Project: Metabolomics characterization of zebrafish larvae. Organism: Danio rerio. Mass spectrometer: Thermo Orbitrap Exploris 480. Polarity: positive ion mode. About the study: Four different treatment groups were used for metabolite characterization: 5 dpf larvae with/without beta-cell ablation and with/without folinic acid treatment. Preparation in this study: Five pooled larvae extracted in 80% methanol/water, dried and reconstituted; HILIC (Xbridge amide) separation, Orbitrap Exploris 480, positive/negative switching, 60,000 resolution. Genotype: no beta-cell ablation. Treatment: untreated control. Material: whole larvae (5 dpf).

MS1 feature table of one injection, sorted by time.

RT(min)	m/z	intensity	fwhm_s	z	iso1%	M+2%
7.50	344.086	6.8e4	8	-	-	-
7.50	216.142	6.4e4	5	-	-	-
7.53	578.031	9.1e4	3	-	-	-
7.53	505.004	9.0e4	8	-	-	-
7.54	887.838	6.8e5	6	1	12	-
7.54	181.028	6.3e5	8	1	7	-
7.54	165.051	5.9e5	14	1	12	-
7.54	93.059	5.8e5	4	-	-	-
7.54	888.378	5.6e5	5	-	-	-
7.54	888.455	4.8e5	5	-	-	-
7.54	168.103	4.5e5	4	-	-	-
7.54	140.002	3.9e5	10	-	-	-
7.54	335.095	3.4e5	3	-	-	-
7.54	367.150	3.4e5	5	-	-	-
7.54	191.066	3.1e5	4	-	-	-
7.54	271.104	3.0e5	8	1	13	-
7.54	887.763	2.9e5	4	1	37	-
7.54	91.058	2.7e5	4	-	-	-
7.54	496.014	2.6e5	3	-	-	-
7.54	639.073	2.0e5	3	-	-	-
7.54	352.121	1.6e5	4	-	-	-
7.54	93.065	1.2e5	5	-	-	-
7.54	886.683	1.1e5	3	-	-	-
7.54	349.135	1.1e5	4	-	-	-
7.54	744.229	1.0e5	2	-	-	-
7.54	90.051	9.6e4	4	-	-	-
7.54	168.109	9.1e4	3	-	-	-
7.54	92.055	8.7e4	5	-	-	-
7.54	574.024	8.5e4	5	-	-	-
7.54	124.024	8.1e4	6	-	-	-
7.54	770.278	8.1e4	3	-	-	-
7.54	306.177	8.0e4	3	-	-	-
7.54	528.297	7.9e4	4	-	-	-
7.54	159.113	7.8e4	8	-	-	-
7.54	98.667	7.7e4	5	-	-	-
7.54	214.067	7.7e4	4	-	-	-
7.54	136.048	7.5e4	4	-	-	-
7.54	98.675	7.5e4	3	-	-	-
7.54	376.146	7.5e4	3	-	-	-
7.54	669.079	7.4e4	5	-	-	-
